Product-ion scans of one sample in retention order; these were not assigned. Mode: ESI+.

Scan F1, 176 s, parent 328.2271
m/z 110.072 : 43; 120.083 : 30; 127.097 : 17; 129.105 : 33; 211.147 : 18; 215.142 : 100; 216.147 : 25; 225.107 : 23; 268.085 : 19; 296.102 : 24

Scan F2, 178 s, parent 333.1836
m/z 129.104 : 89; 130.089 : 45; 136.076 : 92; 147.116 : 42; 156.076 : 43; 169.135 : 68; 217.142 : 47; 251.105 : 100; 278.154 : 46; 287.142 : 44

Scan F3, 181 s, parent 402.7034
m/z 110.073 : 59; 120.082 : 100; 129.102 : 38; 143.121 : 59; 166.089 : 83; 173.134 : 30; 187.147 : 31; 201.124 : 49; 267.112 : 34; 349.150 : 31

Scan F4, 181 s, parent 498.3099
m/z 110.072 : 19; 136.076 : 19; 231.170 : 16; 240.149 : 26; 251.116 : 26; 268.142 : 25; 364.195 : 21; 399.240 : 43; 400.244 : 15; 498.310 : 100

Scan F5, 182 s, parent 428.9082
m/z 129.103 : 90; 133.065 : 52; 136.076 : 37; 183.118 : 31; 185.131 : 44; 186.087 : 30; 215.143 : 45; 228.137 : 28; 229.120 : 86; 229.157 : 100

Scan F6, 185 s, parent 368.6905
m/z 114.058 : 39; 120.082 : 100; 129.104 : 36; 132.101 : 33; 159.092 : 57; 166.089 : 71; 197.135 : 34; 201.090 : 36; 243.112 : 34; 301.119 : 31

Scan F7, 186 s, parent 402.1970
m/z 118.086 : 68; 120.082 : 100; 129.103 : 44; 166.088 : 31; 217.084 : 42; 224.103 : 32; 226.155 : 30; 244.131 : 32; 311.143 : 32; 315.140 : 44

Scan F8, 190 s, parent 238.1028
m/z 103.056 : 26; 130.066 : 83; 131.074 : 100; 132.079 : 48; 139.032 : 43; 141.030 : 32; 153.020 : 42; 166.043 : 75; 167.051 : 42; 200.927 : 26

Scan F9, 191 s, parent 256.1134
m/z 103.055 : 33; 130.067 : 41; 131.074 : 100; 132.080 : 33; 139.033 : 72; 140.001 : 31; 157.064 : 36; 167.050 : 78; 168.039 : 33; 169.050 : 30

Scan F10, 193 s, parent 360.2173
m/z 113.072 : 14; 120.082 : 29; 129.104 : 12; 141.104 : 33; 143.119 : 16; 156.103 : 44; 183.115 : 13; 184.098 : 15; 201.126 : 100; 215.140 : 17

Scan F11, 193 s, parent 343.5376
m/z 119.051 : 29; 120.083 : 57; 129.103 : 60; 130.107 : 32; 136.077 : 30; 166.091 : 42; 225.169 : 48; 229.159 : 100; 253.131 : 41; 257.161 : 31

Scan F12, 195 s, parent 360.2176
m/z 120.083 : 100; 132.104 : 23; 136.075 : 23; 141.102 : 32; 143.117 : 61; 156.102 : 36; 174.107 : 26; 201.125 : 45; 202.126 : 23; 215.141 : 63

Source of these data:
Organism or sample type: Homo sapiens
Acquired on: maXis
Preparation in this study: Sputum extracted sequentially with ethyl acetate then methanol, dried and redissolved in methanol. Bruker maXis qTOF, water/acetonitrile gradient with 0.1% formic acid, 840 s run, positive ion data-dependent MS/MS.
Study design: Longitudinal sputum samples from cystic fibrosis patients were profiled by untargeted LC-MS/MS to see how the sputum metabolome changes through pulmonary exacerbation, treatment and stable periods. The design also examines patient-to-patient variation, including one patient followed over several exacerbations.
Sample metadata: clinical group: cystic fibrosis; extract: ethyl acetate then methanol; material: sputum; method: Bruker maXis qTOF, positive mode, LC-MS/MS
Data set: CF Sputum Samples Exacerbation Longitudinal
Tags: cystic fibrosis, sputum
Repository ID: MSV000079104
